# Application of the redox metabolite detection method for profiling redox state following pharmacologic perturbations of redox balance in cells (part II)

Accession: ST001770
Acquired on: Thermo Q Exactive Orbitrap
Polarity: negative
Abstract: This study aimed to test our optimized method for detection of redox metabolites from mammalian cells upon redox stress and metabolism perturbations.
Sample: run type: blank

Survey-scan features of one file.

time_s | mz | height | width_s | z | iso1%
1164 | 99.008 | 2.6e4 | 15 | - | -
1164 | 204.971 | 2.3e4 | 11 | - | -
1164 | 384.912 | 2.3e4 | 20 | - | -
1164 | 430.852 | 2.2e4 | 24 | - | -
1164 | 356.868 | 2.1e4 | 13 | - | -
1164 | 448.836 | 2.0e4 | 9 | - | -
1164 | 424.847 | 1.9e4 | 10 | - | -
1165 | 450.884 | 2.1e4 | 21 | - | -
1166 | 382.878 | 3.6e4 | 19 | - | -
1166 | 130.051 | 2.9e4 | 92 | - | -
1166 | 412.886 | 2.7e4 | 23 | - | -
1166 | 94.996 | 2.5e4 | 24 | - | -
1166 | 424.860 | 2.5e4 | 26 | - | -
1166 | 304.901 | 2.4e4 | 24 | - | -
1166 | 351.887 | 2.4e4 | 8 | - | -
1166 | 258.916 | 2.3e4 | 15 | - | -
1166 | 406.882 | 2.2e4 | 22 | - | -
1166 | 284.268 | 2.0e4 | 18 | - | -
1166 | 298.941 | 2.0e4 | 26 | - | -
1166 | 322.897 | 1.9e4 | 4 | - | -
1168 | 366.889 | 2.8e4 | 20 | - | -
1169 | 346.915 | 2.7e4 | 20 | - | -
1169 | 125.061 | 2.5e4 | 118 | - | -
1169 | 490.832 | 2.0e4 | 7 | - | -
1169 | 384.855 | 1.8e4 | 7 | - | -
1171 | 384.868 | 3.8e4 | 19 | - | -
1171 | 180.958 | 2.5e4 | 110 | - | -
1171 | 231.006 | 2.2e4 | 8 | - | -
1171 | 97.030 | 2.0e4 | 9 | - | -
1171 | 296.913 | 1.8e4 | 18 | - | -
1173 | 360.909 | 3.8e4 | 64 | - | -
1173 | 262.908 | 3.5e4 | 22 | - | -
1173 | 342.899 | 3.5e4 | 47 | - | -
1173 | 336.893 | 3.0e4 | 20 | - | -
1173 | 207.139 | 2.8e4 | 46 | - | -
1173 | 105.056 | 2.8e4 | 18 | - | -
1173 | 133.066 | 2.4e4 | 15 | - | -
1173 | 145.087 | 2.4e4 | 35 | - | -
1173 | 274.925 | 2.1e4 | 13 | - | -
1173 | 163.077 | 1.9e4 | 22 | - | -
1173 | 100.040 | 1.8e4 | 26 | - | -
1173 | 180.990 | 1.8e4 | 20 | - | -
1173 | 216.124 | 1.8e4 | 9 | - | -
1175 | 216.934 | 2.7e4 | 31 | - | -
1175 | 119.965 | 2.0e4 | 13 | - | -
1175 | 154.088 | 1.9e4 | 11 | - | -
1175 | 135.030 | 1.9e4 | 37 | - | -
1175 | 420.844 | 1.7e4 | 9 | - | -
1177 | 253.145 | 2.7e4 | 60 | - | -
1177 | 99.009 | 2.6e4 | 13 | - | -
1177 | 93.018 | 1.9e4 | 35 | - | -
1179 | 334.905 | 2.5e4 | 18 | - | -
1179 | 119.050 | 2.4e4 | 9 | - | -
1179 | 254.076 | 2.3e4 | 11 | - | -
1179 | 229.145 | 2.2e4 | 7 | - | -
1179 | 163.040 | 2.0e4 | 15 | - | -
1179 | 253.218 | 1.9e4 | 7 | - | -
1179 | 114.934 | 1.9e4 | 9 | - | -
1179 | 420.875 | 1.8e4 | 22 | - | -
1179 | 336.881 | 1.7e4 | 15 | - | -
1182 | 114.020 | 2.8e4 | 15 | - | -
1182 | 358.877 | 2.4e4 | 10 | - | -
1182 | 125.024 | 2.2e4 | 22 | - | -
1182 | 197.155 | 2.2e4 | 15 | - | -
1182 | 190.943 | 2.1e4 | 20 | - | -
1182 | 356.868 | 2.1e4 | 11 | - | -
1182 | 438.841 | 2.0e4 | 13 | - | -
1182 | 247.171 | 1.9e4 | 7 | - | -
1184 | 93.019 | 2.6e4 | 31 | - | -
1185 | 221.155 | 3.6e4 | 31 | - | -
1186 | 159.030 | 2.2e4 | 39 | - | -
1186 | 176.936 | 1.8e4 | 11 | - | -
1186 | 418.846 | 1.7e4 | 15 | - | -
1188 | 170.082 | 3.0e4 | 99 | - | -
1188 | 221.082 | 2.6e4 | 10 | - | -
1188 | 238.910 | 2.0e4 | 7 | - | -
1188 | 167.108 | 1.9e4 | 37 | - | -
1190 | 126.092 | 2.0e4 | 9 | - | -
1190 | 240.144 | 1.7e4 | 18 | - | -
1190 | 140.072 | 1.7e4 | 18 | - | -
1193 | 354.892 | 2.7e4 | 14 | - | -
1193 | 182.964 | 2.7e4 | 28 | - | -
1193 | 338.870 | 2.5e4 | 7 | - | -
1193 | 197.155 | 2.2e4 | 11 | - | -
1193 | 166.041 | 2.2e4 | 20 | - | -
1193 | 318.877 | 2.2e4 | 13 | - | -
1193 | 336.881 | 2.0e4 | 13 | - | -
1193 | 216.124 | 1.9e4 | 26 | - | -
1193 | 236.174 | 1.8e4 | 21 | - | -
1195 | 151.077 | 3.0e4 | 13 | - | -
1195 | 213.150 | 2.8e4 | 66 | - | -
1195 | 141.056 | 2.5e4 | 48 | - | -
1195 | 180.990 | 2.4e4 | 9 | - | -
1195 | 278.890 | 2.2e4 | 13 | - | -
1195 | 92.025 | 2.0e4 | 9 | - | -
1195 | 221.182 | 1.8e4 | 11 | - | -
1195 | 225.186 | 1.8e4 | 18 | - | -
1195 | 157.909 | 1.8e4 | 18 | - | -
1197 | 207.103 | 2.0e4 | 13 | - | -
1197 | 267.905 | 1.8e4 | 13 | - | -
